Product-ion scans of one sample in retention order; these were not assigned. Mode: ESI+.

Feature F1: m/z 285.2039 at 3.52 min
285.204:100.0
202.107:20.8
185.072:8.2
145.049:8.0
110.099:4.3
141.093:4.1
111.077:4.1
171.117:3.8
95.087:3.7
135.122:3.7
258.071:3.7
139.115:3.6
103.082:3.5
144.091:3.5

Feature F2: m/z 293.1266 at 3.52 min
293.124:100.0
236.054:71.8
202.109:38.3
145.049:25.2
216.121:13.2
237.064:11.8
140.108:10.5
203.071:10.2
123.121:8.4
170.089:8.2
217.130:8.2
247.083:7.8
115.041:7.5
174.059:6.7

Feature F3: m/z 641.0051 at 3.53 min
602.025:100.0
603.026:14.6
582.022:11.3
540.008:11.2
213.119:10.2
386.206:8.9
303.111:8.2
234.112:8.0
302.097:7.7
280.136:7.3
166.050:6.7
363.054:6.6
312.984:6.4
214.111:6.1

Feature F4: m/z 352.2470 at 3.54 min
114.129:100.0
100.114:33.6
233.164:24.9
120.082:22.2
175.119:12.5
185.103:9.4
192.102:7.9
115.132:7.2
302.216:7.2
285.193:4.9
261.161:4.7
128.109:3.5

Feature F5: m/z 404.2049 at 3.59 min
220.099:100.0
248.094:41.0
385.152:37.3
213.124:15.0
386.160:7.7
249.094:6.2
220.070:5.2
221.103:5.1
355.145:4.6
404.208:4.4
290.101:4.0
385.112:4.0
402.182:3.8
357.155:3.6

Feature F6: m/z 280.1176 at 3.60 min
178.050:100.0
192.068:42.5
234.112:29.0
235.115:12.8
166.047:12.7
178.018:10.2
179.052:8.3
202.101:8.0
146.121:7.5
95.074:7.0
248.095:6.9
145.050:6.5
147.116:5.9
173.129:5.8

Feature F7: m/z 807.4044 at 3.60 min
310.176:100.0
385.147:34.0
213.124:21.9
248.094:17.9
498.239:13.5
195.113:12.5
220.099:10.6
311.179:10.5
249.094:7.6
214.127:6.9
386.162:6.4
196.118:3.8
807.399:3.2

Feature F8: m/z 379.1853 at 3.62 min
220.097:100.0
178.051:25.5
221.101:22.3
234.112:15.6
222.077:8.1
166.049:6.9
232.064:5.5
165.055:3.7
204.062:3.4
221.057:3.2
299.159:3.1

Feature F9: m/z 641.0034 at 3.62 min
439.164:100.0
275.080:45.5
440.168:23.2
257.073:9.2
602.022:9.0
441.174:7.7
276.083:4.5
213.120:4.2
245.073:3.7
603.033:3.4

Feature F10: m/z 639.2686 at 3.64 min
275.080:100.0
439.166:61.5
257.071:24.9
602.026:12.5
440.169:12.0
276.085:9.1
213.123:5.9
239.059:5.2
277.087:4.6
439.123:4.2
293.081:3.9
116.069:3.4
582.018:3.2

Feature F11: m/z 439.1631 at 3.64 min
275.081:100.0
257.069:41.3
239.059:17.7
276.084:13.2
258.072:10.4
231.093:7.9
439.165:4.7
263.085:4.3
285.179:4.2
159.063:4.0
257.193:3.9
364.204:3.8
171.066:3.5
221.054:3.5

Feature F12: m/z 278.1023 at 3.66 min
165.019:100.0
178.051:86.1
166.049:35.7
222.042:30.9
232.095:25.7
223.044:19.2
164.034:19.1
194.045:19.1
166.022:13.2
192.069:12.9
160.042:10.7
177.046:9.8
123.044:9.7
232.171:8.9

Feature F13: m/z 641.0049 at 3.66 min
602.021:100.0
213.125:32.9
603.021:23.8
640.998:11.9
601.969:9.8
113.102:7.7
107.065:7.4
167.073:7.2
457.983:6.8
171.106:6.7
214.121:6.6
247.027:6.5
583.016:6.4
116.072:6.2

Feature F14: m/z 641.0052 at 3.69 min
602.024:100.0
641.007:22.0
213.120:13.4
603.030:11.5
309.152:6.9
518.005:6.5
518.996:5.9
277.181:5.6
284.154:5.4
299.168:5.2
260.171:5.1
605.236:5.0
225.166:5.0
403.113:4.9

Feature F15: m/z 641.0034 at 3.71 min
602.025:100.0
213.127:42.7
603.027:25.9
277.182:23.0
582.021:17.6
640.995:10.6
601.955:9.8
389.202:8.9
310.177:8.8
240.073:8.7
290.012:8.6
637.981:8.5
362.169:7.9
385.171:7.9

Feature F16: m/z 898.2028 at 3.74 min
277.178:100.0
278.175:28.7
275.162:25.1
644.012:18.9
279.159:10.8
645.019:8.5
281.151:6.8
280.058:5.8
279.183:5.5
568.094:5.5
745.725:5.5
433.172:5.5
183.116:5.1
200.177:5.1

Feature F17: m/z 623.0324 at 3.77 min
540.005:100.0
623.032:93.1
477.990:39.5
558.017:36.7
475.993:23.3
393.971:22.5
455.987:19.8
413.976:15.6
415.972:15.4
331.954:12.3
541.007:10.8
351.960:9.0
457.983:6.7
289.942:6.5

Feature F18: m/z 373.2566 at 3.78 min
373.258:100.0
202.104:14.6
331.213:10.7
280.975:10.2
313.057:9.5
95.086:8.7
333.069:8.5
271.963:8.4
270.975:8.3
247.939:8.0
173.131:7.7
189.159:7.7
268.093:7.6
228.907:7.4

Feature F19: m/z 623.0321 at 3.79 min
623.033:100.0
540.006:99.9
477.989:41.3
558.016:36.5
393.970:24.3
475.993:23.2
455.987:20.2
413.976:14.7
415.973:14.6
331.953:13.7
541.008:11.9
351.959:9.6
289.944:7.0
457.983:6.6

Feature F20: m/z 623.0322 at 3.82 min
540.007:100.0
623.033:95.2
477.990:38.1
558.017:32.5
475.994:24.4
393.970:24.3
455.987:21.8
413.977:15.5
415.972:14.4
331.954:13.9
541.008:12.3
351.959:9.4
289.942:6.3
457.984:5.7

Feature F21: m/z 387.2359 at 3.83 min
387.236:100.0
369.225:12.5
173.077:12.4
145.053:7.3
187.060:6.3
232.070:5.9
301.143:5.5
156.079:5.2
183.026:5.2
267.014:5.1
332.199:5.1
204.063:4.9
199.127:4.7
165.016:4.5

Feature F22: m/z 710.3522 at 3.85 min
385.147:100.0
248.091:68.3
220.095:45.0
498.235:39.0
213.126:25.4
622.038:18.7
710.352:14.5
221.097:11.4
211.144:10.7
386.154:10.4
214.127:10.3
706.985:9.8
387.150:9.6
213.103:9.4

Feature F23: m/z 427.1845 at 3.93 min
234.113:100.0
178.051:51.5
266.081:43.3
235.115:16.3
192.065:15.0
179.051:7.3
267.082:6.2
202.105:4.3
236.056:3.5

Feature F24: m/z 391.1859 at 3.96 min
234.113:100.0
178.051:47.8
192.066:15.5
232.096:9.7
235.117:6.3
389.251:5.5
166.050:4.6
164.038:3.9
278.102:3.4

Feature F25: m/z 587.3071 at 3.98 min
213.124:100.0
234.112:91.8
262.107:29.0
235.115:14.5
214.128:10.7
116.072:9.3
178.049:8.4
263.109:4.6
232.095:4.5

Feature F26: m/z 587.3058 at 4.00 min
213.124:100.0
234.112:97.3
262.108:35.2
214.130:14.9
235.118:12.8
116.071:10.0
178.050:7.2
232.095:5.1
263.109:3.7
558.013:3.5

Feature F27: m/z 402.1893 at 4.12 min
299.163:100.0
145.066:48.4
253.156:26.0
327.159:15.1
300.166:11.5
199.076:11.3
254.166:10.6
281.151:8.4
147.084:8.0
241.093:6.3
155.084:5.2
238.138:5.1
225.162:4.4
282.153:3.4

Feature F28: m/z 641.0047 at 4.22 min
602.024:100.0
346.070:49.2
639.378:17.7
603.030:16.6
631.011:11.6
542.263:9.8
590.322:9.7
608.331:8.8
159.111:8.5
641.006:8.4
449.220:7.9
539.999:7.3
325.168:7.0
507.275:7.0

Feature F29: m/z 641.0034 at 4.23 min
602.023:100.0
639.375:26.8
346.069:24.5
603.030:11.6
608.324:10.3
590.320:9.4
604.030:9.1
449.241:7.8
540.008:7.8
582.032:7.7
297.090:6.9
130.054:6.8
591.324:6.8
641.007:6.7

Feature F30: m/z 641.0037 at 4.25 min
602.021:100.0
346.070:35.3
603.024:21.0
639.371:19.6
449.249:12.6
590.328:12.4
161.134:11.7
641.012:10.5
622.021:9.7
456.993:8.7
540.010:8.7
249.069:8.6
279.169:8.4
296.088:8.4

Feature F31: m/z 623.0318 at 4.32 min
540.005:100.0
623.032:97.1
477.989:38.3
558.015:34.7
393.969:22.5
455.985:22.4
475.992:21.4
413.975:14.8
415.973:14.2
331.953:11.6
541.007:10.2
351.960:9.0
457.981:7.5
289.943:7.4

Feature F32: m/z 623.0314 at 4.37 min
540.006:100.0
623.032:99.5
477.989:41.3
558.016:31.1
475.993:21.1
455.986:19.2
393.972:17.9
415.971:13.9
413.975:13.6
541.010:11.7
331.953:10.2
351.960:7.8
289.943:7.2
329.956:5.5

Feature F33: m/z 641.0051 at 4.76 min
602.022:100.0
337.013:10.0
247.146:9.0
185.100:8.5
519.995:8.5
147.048:7.9
173.079:7.6
383.251:7.6
582.015:7.6
603.048:7.6
540.164:7.2
263.117:7.0
513.122:6.6
246.875:6.5

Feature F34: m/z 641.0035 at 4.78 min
602.023:100.0
641.000:43.0
603.034:19.7
329.225:16.8
415.962:15.3
161.059:14.9
538.009:14.0
298.267:13.6
540.011:13.6
563.030:13.5
172.116:13.3
524.241:12.9
499.229:12.0
286.979:10.9

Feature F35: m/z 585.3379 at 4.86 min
216.124:100.0
159.063:19.2
217.128:11.1
585.335:9.7
558.025:9.0
123.115:7.0
372.229:6.0
104.067:5.2
401.218:4.9
246.128:4.8
298.199:4.6
180.029:4.4
175.054:4.4
190.053:4.4

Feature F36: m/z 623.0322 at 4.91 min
540.007:100.0
623.033:92.3
477.989:39.5
558.017:35.4
475.993:25.2
393.970:23.2
455.989:21.1
413.976:15.4
415.971:15.4
541.010:12.1
331.954:11.8
351.959:10.2
289.944:7.6
457.982:7.1

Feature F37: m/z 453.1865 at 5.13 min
453.187:100.0
140.074:13.9
367.175:10.0
145.109:7.1
151.034:6.9
158.115:6.6
303.125:6.5
299.108:6.3
126.099:6.1
243.880:5.9
242.072:5.7
111.041:5.6
269.839:5.6
349.173:5.6

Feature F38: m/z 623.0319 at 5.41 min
540.006:100.0
623.032:98.4
477.988:41.5
558.017:36.0
475.992:23.5
393.970:21.7
455.987:19.9
413.976:15.8
415.970:13.7
541.008:13.2
331.953:12.8
351.962:10.0
289.944:7.6
457.985:6.6

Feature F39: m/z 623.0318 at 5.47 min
540.006:100.0
623.032:88.9
477.988:38.9
558.017:34.5
475.993:23.1
393.971:22.3
455.988:18.6
413.976:15.4
415.973:14.5
541.009:10.9
331.953:10.8
289.944:7.9
351.960:6.9
478.987:5.8

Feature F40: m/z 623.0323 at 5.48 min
623.033:100.0
540.006:94.1
477.990:37.3
558.016:32.0
475.994:21.6
393.970:20.1
455.986:19.1
413.977:14.7
415.972:14.5
541.009:11.6
331.953:11.6
351.959:7.3
289.944:6.6
457.982:6.4

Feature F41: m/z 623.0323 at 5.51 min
623.032:100.0
540.006:96.4
477.989:37.8
558.017:33.4
475.992:20.7
393.970:18.2
455.986:16.5
415.971:13.8
413.975:13.2
541.011:11.7
331.952:11.0
351.960:7.6
289.945:6.2
457.985:6.1

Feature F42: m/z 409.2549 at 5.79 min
281.135:100.0
169.049:21.8
280.167:14.4
321.166:14.4
123.121:8.6
183.025:8.4
183.065:8.3
209.126:7.5
175.112:7.4
282.140:7.0
407.218:6.4
153.051:6.2
138.092:6.1
375.213:6.1

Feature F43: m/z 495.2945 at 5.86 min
495.289:100.0
313.273:26.0
467.301:7.1
155.011:5.7
326.267:5.7
98.984:4.7
239.237:4.2
368.216:4.0
293.174:3.8
173.017:3.5
468.297:3.5
295.056:3.0
159.114:2.9
229.152:2.8

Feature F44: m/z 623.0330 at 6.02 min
623.031:100.0
540.005:98.6
558.015:36.2
477.989:34.7
455.985:20.5
475.993:19.8
393.970:19.3
413.977:13.6
415.971:13.6
541.007:11.7
331.953:10.3
351.960:8.0
457.984:5.6
289.944:5.1

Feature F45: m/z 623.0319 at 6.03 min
540.006:100.0
623.032:87.9
477.990:41.0
558.018:34.0
475.994:23.8
393.969:23.6
455.988:23.3
413.978:15.3
415.973:13.0
541.011:12.1
331.955:11.8
289.943:8.3
351.959:7.9
457.982:7.3

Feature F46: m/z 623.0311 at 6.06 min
623.031:100.0
540.005:92.8
477.988:38.5
558.017:30.5
393.971:21.0
475.994:20.2
455.984:19.6
415.971:14.4
331.953:11.4
413.978:11.1
541.009:10.9
351.961:7.6
457.984:7.3
289.942:6.9

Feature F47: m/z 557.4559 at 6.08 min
557.453:100.0
145.100:26.0
161.132:22.7
317.254:21.0
95.087:18.6
173.132:18.6
387.317:18.0
539.444:17.8
109.101:16.2
135.115:15.6
175.151:15.3
133.106:15.2
201.162:14.6
147.113:14.1

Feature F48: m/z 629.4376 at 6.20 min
317.208:100.0
318.211:20.2
207.099:13.9

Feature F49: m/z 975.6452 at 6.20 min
351.181:100.0
259.084:65.8
247.086:65.2
369.194:54.7
229.075:24.4
333.173:20.6
352.186:19.3
241.074:16.2
370.199:14.6
539.264:11.1
395.174:10.9
371.215:9.8
269.105:9.5
260.088:8.9

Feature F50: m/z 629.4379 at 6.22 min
317.208:100.0
318.211:20.6
351.185:14.9
207.099:11.2
369.195:9.6
247.131:6.4
335.218:5.6
352.186:4.2
319.214:3.3
315.154:3.0

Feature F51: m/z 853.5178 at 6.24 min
612.410:100.0
440.250:84.4
355.199:59.8
653.359:58.6
613.411:48.5
381.246:38.1
441.256:30.5
724.401:26.3
809.448:22.9
296.199:21.7
509.311:20.0
654.362:20.0
211.142:19.3
810.457:19.0

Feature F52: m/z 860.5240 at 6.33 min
440.249:100.0
355.197:73.0
612.410:68.1
667.380:57.1
381.250:54.2
442.268:42.6
441.254:36.7
256.128:35.3
184.074:34.0
626.424:33.5
613.413:31.5
296.196:26.3
509.305:21.3
568.312:20.0

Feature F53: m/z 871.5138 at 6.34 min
648.410:100.0
440.255:57.3
649.410:27.7
355.199:25.2
653.363:25.2
634.391:20.7
568.317:19.8
381.249:15.2
626.430:14.7
256.127:14.5
809.447:14.1
497.291:13.6
296.195:13.5
441.245:13.3

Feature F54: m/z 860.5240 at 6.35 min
626.424:100.0
440.250:76.7
355.198:57.3
653.363:50.5
381.250:37.1
296.197:31.7
809.459:28.9
724.401:28.5
627.428:27.5
256.131:27.0
441.255:24.1
509.308:17.4
654.365:16.6
442.270:13.7

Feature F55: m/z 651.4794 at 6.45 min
337.234:100.0
177.125:70.7
338.236:20.3
195.137:13.0
195.100:9.5
207.099:8.8
353.199:8.5
319.224:8.4
166.098:7.7
178.128:7.3
341.204:5.9
339.192:5.8
221.115:5.5
371.211:4.8

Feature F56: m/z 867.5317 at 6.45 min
355.197:100.0
440.248:91.7
626.422:74.2
667.375:64.5
381.250:56.3
454.264:49.5
296.197:38.9
612.408:37.0
256.130:36.7
668.380:29.6
627.432:27.0
442.271:26.3
823.464:22.3
455.264:22.2

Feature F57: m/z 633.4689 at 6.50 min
319.224:100.0
207.099:19.6
320.227:16.6
337.234:5.3

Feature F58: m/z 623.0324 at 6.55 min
540.005:100.0
623.033:91.9
477.990:40.4
558.018:37.2
475.994:24.0
393.971:23.4
455.987:22.2
415.973:17.2
413.977:15.5
331.954:13.3
541.010:12.0
351.960:10.2
289.943:7.9
457.986:7.1

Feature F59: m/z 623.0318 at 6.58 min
540.005:100.0
623.031:89.4
477.990:37.6
558.019:31.8
393.970:26.5
475.994:24.3
455.986:19.8
413.977:16.4
415.972:15.8
331.954:12.1
541.009:10.5
351.959:8.1
289.944:7.0
457.983:6.6

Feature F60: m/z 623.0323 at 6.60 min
540.006:100.0
623.030:97.9
477.989:42.2
558.016:35.4
393.970:25.5
475.992:24.7
455.987:21.9
413.976:16.3
415.973:15.6
331.953:12.5
541.007:10.5
351.961:9.1
457.984:6.9
289.943:5.7

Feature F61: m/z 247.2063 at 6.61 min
107.051:100.0
163.114:34.3
135.080:34.0
149.099:6.3
164.114:5.2
136.086:5.0
121.067:3.8

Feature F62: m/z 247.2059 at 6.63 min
135.081:100.0
107.051:92.9
163.111:36.9
136.085:11.4
148.093:9.9
124.084:7.4
108.049:6.2
164.113:6.0
163.082:6.0
203.101:5.8
158.072:5.7
161.056:5.3
151.076:4.9

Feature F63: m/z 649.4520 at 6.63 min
649.453:100.0
184.071:5.2
647.447:4.9
217.122:4.9
195.100:4.7
467.319:4.1
207.011:4.0
245.120:4.0
178.010:3.4
209.128:3.2
217.897:3.1
273.070:3.1
368.873:3.1
135.119:3.0

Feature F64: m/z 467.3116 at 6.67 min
467.311:100.0
133.087:9.2
465.301:7.5
264.881:5.8
113.026:5.3
338.204:5.2
187.119:4.6
337.192:4.5
448.330:4.4
208.927:4.3
293.229:4.2
401.299:4.1
322.147:4.0
283.166:3.9

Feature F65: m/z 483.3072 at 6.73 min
483.310:100.0
423.251:55.2
163.073:49.5
283.164:24.8
437.305:22.0
301.138:21.1
424.247:18.2
465.301:17.2
438.303:15.7
451.292:15.3
327.225:11.9
395.289:11.8
481.551:11.5
188.081:11.1

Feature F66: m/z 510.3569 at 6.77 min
377.321:100.0
508.580:46.4
159.117:44.9
378.321:40.6
157.103:35.3
467.316:22.2
253.194:15.0
468.315:13.3
171.115:10.7
453.220:5.5
133.057:5.3
160.121:5.3
385.235:5.2
379.324:5.0

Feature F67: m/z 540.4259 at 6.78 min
340.320:100.0
283.262:49.0
341.325:23.5
123.118:16.2
102.093:12.7
540.423:9.7
537.613:6.8
366.334:6.7
284.267:5.6
342.327:4.4

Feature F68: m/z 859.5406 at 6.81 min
859.544:100.0
599.389:32.4
531.258:31.8
413.253:27.2
469.277:22.5
283.023:17.1
184.075:13.5
655.391:12.4
470.285:11.0
145.106:10.0
532.275:9.5
414.249:9.3
395.245:9.2
656.429:8.8

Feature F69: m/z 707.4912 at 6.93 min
707.491:100.0
184.073:25.7
377.262:2.6
350.276:2.5
284.329:2.4
261.146:2.4
220.141:2.2
357.205:2.1
104.105:2.0
185.073:2.0
239.239:2.0
139.114:1.9
365.271:1.9
118.092:1.8

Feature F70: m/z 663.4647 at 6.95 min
663.465:100.0
520.508:10.6
208.206:9.3
502.494:7.6
209.210:4.5
503.504:3.7
336.324:3.2
622.028:2.9
521.509:2.6
184.074:2.1
155.145:1.6
195.095:1.5
180.177:1.5
173.124:1.4

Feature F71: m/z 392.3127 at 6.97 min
262.179:100.0
178.120:33.7
192.138:17.5
164.106:16.8
263.181:13.1
136.075:12.2
150.087:9.7
374.302:9.3
290.205:7.4
392.316:6.9
250.178:6.7
225.125:5.5
108.045:5.3
221.172:5.0

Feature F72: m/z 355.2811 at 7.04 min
355.281:100.0
338.377:66.9
296.332:30.3
339.379:13.9
297.334:8.0
258.173:2.5
340.386:2.4
117.071:2.1
311.280:2.1

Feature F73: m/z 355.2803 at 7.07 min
338.377:100.0
296.329:31.7
339.380:20.7
355.280:18.3
297.331:7.4

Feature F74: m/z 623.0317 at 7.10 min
540.005:100.0
623.031:89.9
477.989:43.8
558.017:33.6
475.993:26.6
393.970:25.0
455.987:21.9
413.975:17.3
415.974:17.0
541.010:13.3
331.953:11.1
351.959:10.4
289.943:7.6
478.984:6.6

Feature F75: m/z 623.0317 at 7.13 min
540.006:100.0
623.033:97.1
477.990:40.7
558.016:34.0
475.994:27.7
393.970:24.4
455.987:23.9
415.971:16.3
413.977:16.0
331.952:15.8
351.959:12.5
541.008:12.0
289.943:8.6
457.984:7.5

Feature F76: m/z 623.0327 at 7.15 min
540.007:100.0
623.031:91.2
477.990:39.5
558.017:30.8
393.971:23.8
475.995:23.2
455.987:20.3
413.976:18.0
415.972:13.6
541.009:12.7
331.953:10.7
289.944:10.0
351.959:9.0
457.981:6.1

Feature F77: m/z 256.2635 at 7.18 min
256.264:100.0
102.093:16.3
120.084:6.2
172.087:6.0
254.250:5.8
111.119:5.3
217.106:5.3
128.150:5.0
97.071:4.9
172.174:4.9
116.107:4.8
254.147:4.5
128.104:4.5
195.104:4.3

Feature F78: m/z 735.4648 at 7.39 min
451.316:100.0
452.321:71.1
447.235:52.9
607.349:23.1
461.246:19.7
453.326:16.4
448.238:14.9
184.073:14.8
647.373:14.2
575.354:14.0
263.124:10.9
608.349:10.8
573.343:9.7
445.255:9.6

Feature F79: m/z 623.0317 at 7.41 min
623.032:100.0
540.005:99.3
477.989:37.0
558.016:34.8
393.969:21.8
475.994:19.0
455.987:16.0
415.972:14.3
413.977:13.2
541.009:12.7
331.953:11.1
351.959:9.0
289.945:7.0
353.956:5.3

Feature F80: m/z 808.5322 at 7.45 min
184.074:100.0
599.500:21.6
352.153:11.0
491.372:9.6
337.270:9.4
263.238:9.1
95.088:9.1
180.140:7.8
185.080:7.6
109.104:7.4
245.226:5.9
600.507:5.9
614.389:4.7
155.109:4.3

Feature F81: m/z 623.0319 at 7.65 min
540.004:100.0
623.031:95.0
477.989:37.3
558.016:30.6
475.993:25.9
455.987:25.4
393.970:23.2
415.972:16.2
413.976:13.8
541.008:11.7
331.955:11.1
351.961:9.7
457.981:7.2
289.944:7.0

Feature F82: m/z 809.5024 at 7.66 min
809.504:100.0
413.251:21.1
605.367:18.5
641.387:14.1
184.074:9.5
437.250:7.9
419.239:7.9
606.369:6.7
642.394:5.1
227.127:4.9
414.255:4.1
749.484:3.7
359.216:2.9
420.244:2.5

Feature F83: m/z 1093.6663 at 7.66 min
1093.665:100.0
933.556:17.5
934.563:11.3
787.458:9.3
1005.582:7.1
1091.659:6.8
931.580:6.1
589.334:6.1
603.340:6.1
333.195:6.0
601.337:5.6
543.313:5.3
935.563:5.3
1006.575:5.2

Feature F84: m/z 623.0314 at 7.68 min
623.033:100.0
540.006:92.2
477.990:35.8
558.017:32.1
393.969:19.3
475.994:18.9
455.988:17.0
413.975:13.0
415.974:13.0
541.009:10.5
331.954:9.3
351.959:7.0
457.984:5.6
289.944:5.5

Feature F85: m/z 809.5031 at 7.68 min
184.074:100.0
809.505:34.9
605.363:11.7
413.249:9.9
641.386:7.8
185.079:6.2
146.982:5.9
807.502:5.5
419.243:5.2
437.254:4.1
227.125:3.7

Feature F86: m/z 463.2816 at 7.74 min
463.281:100.0
355.224:58.4
356.228:12.2
357.230:3.2
131.045:2.6

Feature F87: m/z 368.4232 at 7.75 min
368.423:100.0
200.237:11.2
340.356:3.5
256.296:3.2
366.412:1.8
201.237:1.8
228.276:1.5
323.357:1.3
198.218:1.2
203.153:1.1
215.150:1.1
124.087:1.0
284.350:1.0
172.212:1.0

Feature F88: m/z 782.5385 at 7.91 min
201.037:100.0
203.052:95.9
782.540:87.1
320.255:77.1
184.073:74.9
390.297:71.5
612.369:34.4
202.044:34.0
554.331:31.3
404.312:30.6
313.127:29.9
185.042:27.7
391.301:26.2
312.117:25.3

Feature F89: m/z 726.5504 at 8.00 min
184.074:100.0
274.254:46.5
542.489:44.5
257.226:36.0
275.236:25.2
666.483:21.5
543.497:20.9
146.982:19.8
245.225:19.8
292.263:17.4
159.116:14.0
667.482:12.1
145.100:11.4
290.249:10.8

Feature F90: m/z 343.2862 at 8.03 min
184.073:100.0
208.206:72.4
341.393:17.5
209.211:16.3
125.000:9.6
206.190:7.6
185.078:6.6
341.260:5.8
127.078:5.5
202.122:5.4
298.306:5.3
257.183:5.2
97.103:5.0
212.112:4.6

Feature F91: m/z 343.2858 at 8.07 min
184.074:100.0
208.205:50.9
341.391:15.0
180.175:8.2
284.300:8.0
125.001:6.0
341.270:4.4
312.323:4.3
128.106:4.2
186.079:4.2
285.269:3.9
266.278:3.8
229.124:3.5
185.074:3.3

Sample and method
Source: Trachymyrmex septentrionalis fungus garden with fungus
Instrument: maXis
Material: fungus garden
Method: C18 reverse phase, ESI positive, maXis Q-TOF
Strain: JKS1884
Extract: dichloromethane-methanol 2:1
Data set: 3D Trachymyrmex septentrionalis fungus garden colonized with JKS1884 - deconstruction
